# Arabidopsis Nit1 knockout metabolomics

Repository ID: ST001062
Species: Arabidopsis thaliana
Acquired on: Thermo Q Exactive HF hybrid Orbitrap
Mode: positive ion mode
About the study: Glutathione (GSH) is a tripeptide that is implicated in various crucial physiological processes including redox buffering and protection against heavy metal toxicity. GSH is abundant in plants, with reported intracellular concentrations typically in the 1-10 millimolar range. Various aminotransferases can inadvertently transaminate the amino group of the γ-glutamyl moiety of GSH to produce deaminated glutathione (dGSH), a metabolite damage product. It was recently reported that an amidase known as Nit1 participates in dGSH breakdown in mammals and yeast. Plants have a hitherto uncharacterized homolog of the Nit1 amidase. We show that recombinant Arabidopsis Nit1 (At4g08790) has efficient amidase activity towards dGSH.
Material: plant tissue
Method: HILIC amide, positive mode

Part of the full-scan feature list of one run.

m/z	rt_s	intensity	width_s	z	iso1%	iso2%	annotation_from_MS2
141.0660	297	1.1e7	5	1	7	-
222.0983	299	2.4e7	4	1	9	9
384.1513	299	1.7e7	4	1	16	8
104.1036	301	1.6e7	6	-	-	-
104.1112	301	1.1e7	10	-	-	-
236.1140	302	1.1e8	3	1	9	8	C10H22NOS2+
398.1670	302	6.8e7	3	1	20	8
138.1279	302	8.9e6	3	1	9	-	C9H16N+
104.1038	302	9.6e6	2	-	-	-
158.0813	304	9.9e7	2	-	-	-
358.0903	305	2.8e7	3	1	16	7	C13H21KNO8+
342.1163	305	1.4e7	4	1	15	-	C13H21NNaO8+
193.1260	306	7.7e7	6	1	10	4	C9H21O2S+
158.0813	306	1.6e8	2	1	9	-
355.1789	306	3.7e7	6	1	17	4
579.1714	307	1.2e7	3	1	30	6	Kaempferitrin, C27H30O14 [M+H]+
320.1343	307	3.1e7	6	1	13	2	C13H22NO8+
365.1922	307	9.7e6	5	1	17	-	C15H29N2O8+
112.0758	307	8.9e6	5	1	7	-
337.1609	308	6.6e7	6	1	16	3	C13H25N2O8+
160.0757	308	3.3e7	2	-	-	-	C10H10NO+
160.0758	309	6.8e7	4	-	-	-	C10H10NO+
222.0983	309	2.8e7	2	1	8	8
384.1514	309	1.9e7	2	1	18	7
423.1800	311	1.9e7	4	1	19	3	C17H31N2O8S+
272.1132	314	2.3e7	4	1	13	2	C12H18NO6+
343.0997	314	1.7e7	4	1	12	9	C11H23N2O6S2+
308.1344	315	1.9e7	6	1	13	-	C12H22NO8+
399.1226	316	2.7e8	3	1	19	3
237.0695	316	1.3e8	3	1	11	4	C11H13N2O2S+
160.0759	316	1.2e8	3	1	11	-	C10H10NO+
130.0653	316	6.3e7	3	1	10	1	C9H8N+
558.2817	316	2.8e7	5	1	34	7	C29H40N3O8+
206.0512	316	2.0e7	3	1	9	4
479.0795	316	1.4e7	3	1	19	9
205.0434	316	1.3e7	3	1	4	3	C10H9N2OS+
253.1285	316	1.0e7	6	1	10	1	C10H21O7+
117.0575	316	9.9e6	3	1	10	1
270.1551	316	9.0e6	6	1	10	-	C10H24NO7+
496.1062	316	2.0e7	3	1	20	7
289.0922	318	1.1e7	6	1	12	2	C12H17O8+
510.3561	319	5.7e7	3	1	28	5
85.1323	319	5.4e7	1	1	4	1
258.0976	319	2.7e7	3	1	11	1
96.0445	319	8.5e6	3	1	4	-
208.0828	320	8.7e6	3	1	7	11
85.1323	320	8.7e7	2	1	2	-
254.0848	320	2.2e7	3	1	12	4	C12H16NO3S+
416.1379	320	1.9e7	3	1	20	4	C18H26NO8S+
132.0479	320	1.4e7	2	1	5	4	C5H10NOS+
85.1323	323	4.7e7	2	-	-	-
134.0813	324	8.5e6	2	1	7	-	C5H12NO3+
85.1322	325	1.3e7	4	-	-	-
379.0431	327	2.1e7	6	1	17	7
138.0915	327	1.2e7	2	-	-	-	C8H12NO+
478.1714	327	3.6e7	5	1	28	5
386.1449	327	1.5e7	6	1	17	3
358.1137	328	7.1e8	4	1	17	3
207.0655	328	2.5e8	4	1	11	1	C11H11O4+
118.0323	328	2.8e7	2	1	4	4
341.0872	328	2.8e7	4	1	17	3	Sinapoyl malate, C15H16O9 [M+H]+
402.1222	328	2.6e7	3	1	20	4	C17H24NO8S+
240.0692	328	2.5e7	2	1	11	5	C11H14NO3S+
399.1403	328	1.0e7	4	1	18	2	C17H23N2O9+
175.0392	328	8.9e6	4	1	8	-	C10H7O3+
698.1938	328	1.4e7	4	1	36	9	C30H36NO18+
179.1102	329	2.5e7	4	1	8	4	C8H19O2S+
341.1634	329	1.0e7	4	1	17	4
321.1085	329	1.2e7	4	1	18	-	C15H17N2O6+
307.1768	329	1.1e7	4	1	16	-	Feruloyl agmatine, C15H22N4O3 [M+H]+
90.0915	329	9.0e6	4	1	5	-
121.0650	330	3.5e7	4	1	9	-	C8H9O+
138.0915	330	1.4e7	4	1	11	-	C8H12NO+
356.1202	331	3.7e7	3	1	14	-
194.0671	331	3.4e7	3	1	7	9
88.0758	331	8.3e7	1	1	1	-
282.1551	331	2.1e7	3	1	13	2
113.0234	332	4.7e7	2	1	5	-
275.0765	332	3.1e7	7	1	13	2
428.1556	332	1.7e7	2	1	21	4
362.1450	333	1.3e8	4	1	18	3	C15H24NO9+
70.0653	333	3.5e7	2	1	5	-
89.0790	334	1.2e8	5	1	2	-
88.0758	335	2.5e9	4	1	0	-
130.0977	335	4.1e7	2	-	-	-	C5H12N3O+
333.1296	335	1.3e7	4	-	-	-
70.0653	335	3.5e7	3	1	5	-
113.0235	337	3.4e7	5	-	-	-
88.0758	337	1.1e9	2	-	-	-
277.1663	337	9.9e7	4	1	15	1	C14H21N4O2+
130.0977	337	7.8e7	4	1	6	-	C5H12N3O+
358.1138	338	2.4e7	4	1	16	3
297.0585	338	1.3e7	3	1	12	-	C11H14NaO8+
313.0324	338	1.0e7	5	1	14	5
379.0431	338	9.0e6	3	1	17	8
207.0655	338	9.0e6	4	1	12	-
282.1551	338	2.5e7	4	1	13	1
517.2035	340	1.4e7	5	1	25	5
88.0758	341	1.5e8	3	1	3	-
113.0539	341	1.8e7	2	1	2	-
112.0506	341	4.4e8	3	1	0	-
223.0941	341	1.9e8	3	1	9	-
113.0538	342	1.9e7	2	1	2	-
162.0407	343	1.4e8	1	-	-	-	C6H12NS2+
276.1268	343	1.4e7	2	1	13	4	C12H22NO4S+
250.1288	343	1.1e7	6	1	11	-	C10H20NO6+
162.0407	345	2.6e8	2	1	6	9	C6H12NS2+
324.0938	345	1.2e8	3	1	13	8	C12H22NO5S2+
342.1044	345	9.7e7	3	1	14	8
180.0513	345	3.5e7	3	1	6	9	C6H14NOS2+
132.0479	345	2.2e7	3	1	5	4
536.1296	345	1.7e7	3	1	25	14
374.0765	345	1.1e7	3	1	16	13	C12H24NO6S3+
160.0759	345	8.7e6	3	1	10	5	C10H10NO+
625.1770	347	2.5e7	3	1	32	9	C28H33O16+
137.0269	347	9.8e6	7	1	5	-
388.1607	348	1.1e7	3	1	19	2	C17H26NO9+
404.1557	350	1.5e7	3	1	20	3
517.2035	350	1.0e7	3	1	24	5
112.0506	351	5.6e7	4	1	4	-	C4H6N3O+
228.0981	351	1.3e7	4	1	9	-
160.0970	352	3.3e7	2	1	8	1	C7H14NO3+
126.0664	353	9.6e6	2	1	6	-	C5H8N3O+
100.0758	353	8.5e6	17	-	-	-
595.1665	355	9.5e7	3	1	31	7
433.1134	356	8.8e6	3	1	26	5
379.0430	357	2.0e7	4	1	17	6
363.0690	357	9.7e6	3	1	16	-
398.1848	357	1.1e7	3	1	16	4	C16H32NO8S+
192.1418	357	1.2e8	3	1	9	5
698.1936	357	1.3e7	4	1	35	9
207.0654	358	5.1e8	4	1	12	1	C11H11O4+
225.0760	358	7.8e7	3	1	11	1	Sinapic acid, C11H12O5 [M+H]+
388.1607	358	1.9e7	3	1	17	4	C17H26NO9+
341.0872	358	1.7e7	4	1	18	3	Sinapoyl malate, C15H16O9 [M+H]+
175.0392	358	9.4e6	4	1	11	-	C10H7O3+
160.0759	358	1.7e8	3	1	11	-	C10H10NO+
399.1226	359	1.4e8	3	1	18	3	C17H23N2O7S+
237.0695	359	7.3e7	3	1	12	4
319.1445	359	4.3e7	2	1	22	-	C20H19N2O2+
312.1103	359	8.5e6	6	1	12	-	C11H22NO7S+
289.1339	360	2.2e7	2	1	20	2	C19H17N2O+
369.1119	361	1.1e8	2	1	18	4
207.0600	361	1.1e8	3	1	15	6
130.0653	361	9.6e7	3	1	10	-	C9H8N+
466.0955	361	1.8e7	2	1	17	9	Indolylmethyl glucosinolate, C16H20N2O9S2 [M+NH4]+
150.0776	361	2.4e7	3	1	6	-	C6H8N5+
259.1234	361	2.0e7	3	1	20	1
310.0782	362	2.4e7	2	1	12	8
148.0251	362	1.0e7	2	-	-	-	C5H10NS2+
140.0899	362	2.9e8	2	1	7	-
237.1124	364	1.8e7	6	1	12	1
88.0758	364	8.7e6	2	-	-	-
190.0501	365	8.5e6	2	1	12	-
116.0820	367	1.9e7	3	1	4	-	C4H10N3O+
418.1363	367	9.4e6	2	1	20	4
173.1400	368	1.2e8	3	1	7	-	Acetylagmatine, C7H16N4O [M+H]+
60.0559	368	3.2e7	2	1	3	-
60.0559	369	4.6e7	3	1	2	-
60.0560	369	5.1e7	3	1	2	-
76.0758	371	3.4e7	2	1	3	-
255.1124	372	6.0e7	2	1	7	4
234.0199	372	1.8e7	2	1	5	8
76.0758	372	2.9e7	3	1	4	-
271.1325	372	2.0e7	2	1	9	5
254.1171	372	1.7e7	2	-	-	-
240.1015	372	1.7e7	2	1	7	4
374.1449	372	1.2e7	2	1	19	3
241.1218	372	9.5e6	2	1	8	-
227.1062	372	6.2e7	3	1	7	5
196.0640	375	3.2e9	6	1	6	5
391.1207	375	2.0e9	5	1	15	8
586.1774	375	9.1e7	5	1	22	15
97.7780	375	2.1e7	2	-	-	-
213.0906	375	6.2e7	6	-	-	-
197.0633	375	1.6e7	5	-	-	-
100.0758	375	1.3e7	4	-	-	-
309.1574	378	1.1e7	3	2	30	-
256.1393	379	8.7e6	4	1	10	-
525.1754	380	3.5e7	4	1	24	5
330.1186	380	1.2e7	3	1	15	-	C14H20NO8+
152.0568	382	9.8e6	2	1	5	-
347.1137	382	1.1e7	2	1	12	3
254.1172	382	1.0e7	10	1	8	6
88.0758	382	8.8e6	5	-	-	-
429.0766	382	8.4e6	7	1	15	16
288.1081	383	1.3e7	3	1	13	2	C12H18NO7+
310.1651	385	4.6e7	2	2	33	-
309.1574	385	2.0e7	3	2	34	-
241.1219	386	2.8e7	12	1	8	4
240.1015	386	1.9e7	9	-	-	-
234.0200	386	1.6e7	10	1	6	9
611.1613	386	1.0e7	3	1	29	7
88.0758	386	9.4e6	7	1	5	-
271.1326	387	2.0e7	4	1	10	4
353.1348	387	1.8e7	2	1	18	2	C16H21N2O7+
465.0968	389	1.3e7	3	1	23	4
254.1614	390	9.0e7	3	1	12	1	C11H20N5O2+
449.2183	390	1.7e7	3	1	19	3
353.1348	393	5.1e7	2	1	17	2	C16H21N2O7+
398.1927	393	1.3e7	2	1	18	-	C18H28N3O7+
214.0898	394	9.8e7	32	-	-	-
414.1619	394	2.2e8	3	1	19	8
252.1089	394	1.3e8	3	1	10	9
90.0915	394	1.8e7	2	1	5	-	C4H12NO+
511.1454	394	1.6e7	2	1	21	12
164.0741	394	1.3e7	3	1	6	5
494.1188	394	1.1e7	2	1	20	13
197.0673	395	1.1e7	7	-	-	-
202.1262	395	1.0e7	11	1	10	5	9-methanesulfinylnonanenitrile, C10H19NOS [M+H]+
441.1032	397	1.3e7	3	1	22	5	C19H21O12+
164.1106	397	9.0e6	4	1	7	5
207.0654	399	1.3e7	5	1	12	-	C11H11O4+
178.0898	399	1.7e7	2	1	7	5	C7H16NO2S+
194.0849	399	2.1e7	3	1	7	4
231.1165	399	9.9e6	21	1	12	7
364.1242	400	2.9e8	2	1	16	3	C14H22NO10+
241.1219	400	1.5e7	3	1	8	4
392.1556	400	8.2e7	2	1	18	3
385.0536	400	3.1e7	2	1	17	6	C14H18KO10+
369.0796	400	1.8e7	2	1	17	-
229.1549	401	4.9e8	3	1	12	1	C11H21N2O3+
143.0817	403	2.2e8	3	1	7	-	C6H11N2O2+
203.2233	404	3.2e7	7	1	11	1
146.1653	404	1.2e7	9	1	7	-	spermidine, C7H19N3 [M+H]+
131.1180	405	3.4e7	3	1	7	-	C6H14N2O [M+H]+
122.9246	405	1.1e7	1	-	-	-
166.0864	406	3.3e7	3	1	10	-	C9H12NO2+
120.0810	406	8.9e6	3	1	8	-	C8H10N+
337.0722	409	2.3e7	3	1	12	9
160.1082	412	1.1e7	3	1	7	-
252.0458	413	1.5e7	13	1	11	9
132.1020	413	1.1e7	3	1	7	-
122.9246	415	2.0e8	7	1	1	-
458.7704	416	1.5e7	8	-	-	-
542.7320	416	1.0e7	8	-	-	-
122.9246	418	2.2e8	4	-	-	-
290.8475	418	1.1e8	9	1	4	29
206.8861	418	7.8e7	9	1	2	22
124.9227	418	3.5e7	10	1	1	4
374.8090	418	1.5e7	8	1	6	-
118.0863	421	2.1e8	1	1	8	1
207.1421	421	3.4e7	2	1	9	1
165.0988	421	1.1e8	3	1	5	7
156.0422	421	1.0e8	3	1	6	7
150.0949	421	2.1e7	3	1	7	4	C6H16NOS+
127.1428	422	3.3e8	3	1	5	-
132.1020	423	2.4e7	1	1	11	-
132.1021	424	4.0e7	2	1	0	-
86.0966	424	1.0e7	3	1	6	-	C5H12N+
62.0603	428	2.5e7	3	1	3	-
62.0603	428	2.1e7	2	1	3	-
229.1551	428	1.4e7	6	1	12	1
208.1812	430	8.6e6	3	1	13	-	C12H22N3+
263.0532	431	1.6e7	3	1	9	7
363.0958	432	1.9e7	3	1	16	5
260.0535	436	8.4e6	7	1	8	-
138.0551	437	9.7e6	3	1	7	-	C7H8NO2+
72.0809	437	9.3e6	1	-	-	-
150.0585	438	1.7e7	3	1	5	5	Methionine, C5H11NO2S [M+H]+
136.0792	438	5.5e8	3	1	0	5	C5H14NOS+
119.0527	438	6.6e7	3	1	5	4	C5H11OS+
321.0950	438	4.1e7	2	1	13	7
137.0824	438	3.1e7	3	1	2	4
72.0809	438	2.5e7	3	1	5	-
101.0421	438	1.6e7	3	1	5	4
439.2192	438	8.8e6	2	1	19	-	C20H31N4O7+
255.0979	438	8.4e6	3	1	12	-	Nicotinamide riboside, C11H15N2O5 [M]+
304.0797	439	8.7e6	3	1	9	6
404.1556	441	2.1e7	3	1	19	4
425.0849	441	9.1e7	3	1	18	6
103.0867	441	1.9e7	1	1	4	-
409.1110	441	1.1e7	3	1	19	3	C17H22NaO10+
86.0602	442	2.2e7	2	1	5	-	C4H8NO+
219.0268	442	3.4e8	9	-	-	-
221.0250	442	2.5e7	9	1	7	-
413.0486	443	3.2e7	4	1	17	6
159.0766	443	2.7e7	3	1	6	-
375.0926	443	1.3e7	4	1	16	3	C15H19O11+
141.0660	443	1.0e7	3	1	6	-
105.0370	444	2.2e7	1	1	5	5
397.0747	444	1.2e7	4	-	-	-	C15H18NaO11+
122.0636	444	4.4e7	3	1	4	5	C4H12NOS+
212.1761	445	1.1e7	3	1	14	-	C11H22N3O+
203.0528	446	2.5e8	9	1	7	1
312.1306	446	2.5e7	3	1	13	1	C12H18N5O5+
220.0301	446	2.3e7	9	-	-	-
233.0247	446	2.1e7	5	1	7	8
217.0509	446	9.1e6	6	1	9	10
321.0950	446	8.4e6	3	1	14	5
162.0762	447	2.8e7	3	1	8	-	Glutamic acid gamma methyl ester, C6H11NO4 [M+H]+
89.0711	448	1.6e7	2	1	3	-
252.0305	448	1.3e7	3	1	5	8
307.0794	449	2.9e7	2	1	10	7
335.0743	449	2.7e7	2	1	11	6
291.1054	449	1.7e7	3	1	10	2
319.1004	449	1.1e7	3	1	12	2
146.0925	450	1.9e8	3	1	0	1	4-guanidinobutanoic acid, C5H11N3O2 [M+H]+
147.0958	450	9.5e6	3	1	11	-
180.0869	451	2.2e7	11	1	7	1
210.0620	451	4.1e7	2	1	7	-
372.1151	451	3.8e7	2	1	15	8	C13H26NO7S2+
195.0689	451	1.7e7	3	1	7	4
469.0986	451	9.1e6	3	1	17	12
241.1549	452	2.2e7	14	1	13	-	C12H21N2O3+
132.1133	452	9.7e7	2	1	0	-
302.1351	452	6.1e7	2	1	13	2	C12H20N3O6+
115.0868	452	4.3e7	2	1	6	-	C5H11N2O+
399.0694	452	1.2e7	2	1	16	7
98.0602	452	1.2e7	2	1	6	-	C5H8NO+
160.0792	453	9.8e6	6	1	8	-	C7H14NOS+
250.0149	454	1.4e7	2	1	7	10
327.1224	454	1.2e7	2	1	11	-
70.0653	454	8.8e6	2	-	-	-
118.0863	454	3.5e7	5	1	6	-
187.1135	455	1.2e7	2	-	-	-
70.0653	456	1.1e7	2	-	-	-
155.1741	457	2.2e8	4	1	6	-
483.0232	457	1.2e7	6	-	-	-
116.0707	458	5.5e8	5	1	6	-
212.0589	458	1.3e8	5	1	7	4
196.0463	458	5.3e7	5	-	-	-	C6H14NO2S2+
104.0707	458	4.4e7	3	1	4	-	C4H10NO2+
460.0381	458	3.1e7	6	1	13	10
380.0812	458	1.5e7	6	1	13	8	C12H23NNaO7S2+
229.0856	458	1.4e7	4	1	7	4
130.0864	458	1.0e7	5	1	7	-	C6H12NO2+
165.1315	459	1.2e8	5	1	8	1
482.0201	459	7.8e7	6	-	-	-
358.0993	459	4.1e7	5	1	12	7
327.1224	459	3.3e7	3	1	14	4
438.0561	459	2.3e7	5	1	15	11	Glucoraphanin, C12H23NO10S3 [M+H]+
70.0653	459	2.0e7	4	1	5	-
455.0827	459	2.0e7	5	1	14	12	Glucoraphanin, C12H23NO10S3 [M+NH4]+
241.1549	459	1.3e7	4	1	15	-
347.1317	459	1.1e7	4	1	14	-	C13H24NaO9+
215.1393	459	9.4e6	5	1	12	-
484.0150	459	9.2e6	6	1	17	-
234.0409	459	2.1e8	4	1	6	5
158.0925	459	1.4e7	4	1	6	-
532.1677	459	1.2e7	3	1	16	-
198.0975	460	1.8e7	4	1	5	-
414.1045	460	1.3e7	3	1	14	-
203.0528	460	2.7e8	3	1	7	1
383.1164	460	1.2e7	3	1	12	-
321.1160	460	1.8e8	3	1	12	2
229.0322	460	1.2e7	2	1	6	-
153.1585	461	6.9e8	3	1	6	-
233.0635	461	5.4e7	3	1	7	-
152.1524	461	2.1e7	3	-	-	-
277.0898	462	6.0e7	3	1	9	2
407.0988	462	1.3e7	2	1	14	3
256.0819	462	4.6e7	2	1	12	1
293.0637	462	1.9e7	2	1	11	6
203.1029	462	1.8e7	2	1	9	-	C8H15N2O4+
88.0758	463	1.8e7	8	1	5	-
146.0636	463	1.0e8	21	1	6	5	C6H12NOS+
294.1552	463	1.4e7	3	1	13	3	C12H24NO7+
384.1156	463	9.3e6	2	-	-	-	S-N6-succinyladenosine, C14H17N5O8 [M+H]+
134.0813	464	5.6e7	4	1	6	1	C5H12NO3+
135.0476	464	1.4e7	2	1	5	5
229.0322	466	1.4e7	2	1	8	-
245.0061	466	1.1e7	2	1	6	7
127.0503	468	2.6e7	3	1	6	-
122.0813	468	5.9e7	3	1	5	1
88.0758	469	1.1e7	5	-	-	-
270.0975	470	1.9e8	3	1	13	1	C12H16NO6+
428.1767	470	9.7e6	3	1	17	5	C16H30NO12+
124.0395	471	4.1e7	4	1	6	-
256.0818	471	7.8e7	3	1	12	1
222.1161	473	1.5e7	3	1	8	6	C9H20NO3S+
88.0758	473	9.1e6	6	-	-	-
244.1659	474	1.2e8	3	1	12	1	C11H22N3O3+
233.0635	474	2.3e7	4	1	8	1
431.1852	474	1.1e7	4	1	23	3
242.1867	475	1.8e7	3	1	12	4	C12H24N3O2+
204.0870	475	1.0e7	3	1	7	-
90.0551	476	1.6e7	1	-	-	-
248.1132	476	1.6e7	2	1	10	-	C10H18NO6+
161.0922	476	4.2e7	3	1	7	-	C6H13N2O3+
189.1236	477	1.0e7	4	1	8	-
135.0956	477	3.4e8	2	1	4	-
252.1445	478	5.8e7	2	1	11	1	C10H22NO6+
90.0552	478	2.3e8	2	1	4	-
132.0657	479	4.1e7	3	1	5	1
90.0551	479	2.5e8	2	1	3	-
217.1298	479	5.5e7	3	1	8	-
93.0739	479	4.2e7	2	1	3	-
394.1349	480	9.1e7	2	1	16	3	C15H24NO11+
322.1137	480	5.6e7	2	1	13	2	C12H20NO9+
93.0740	480	2.9e7	2	-	-	-
397.1538	480	1.1e7	2	1	15	4
343.0431	480	5.5e7	3	1	14	6
327.0690	480	4.7e7	3	1	14	2	C12H16NaO9+
280.1395	480	2.3e7	6	1	13	2	C11H22NO7+
293.1347	480	9.2e6	7	1	9	-	C11H21N2O7+
194.1026	482	1.3e7	7	1	8	-
176.0920	482	1.2e7	5	1	7	-	C7H14NO4+
148.0969	483	4.2e7	2	1	7	1
161.0923	483	4.5e7	3	1	6	-
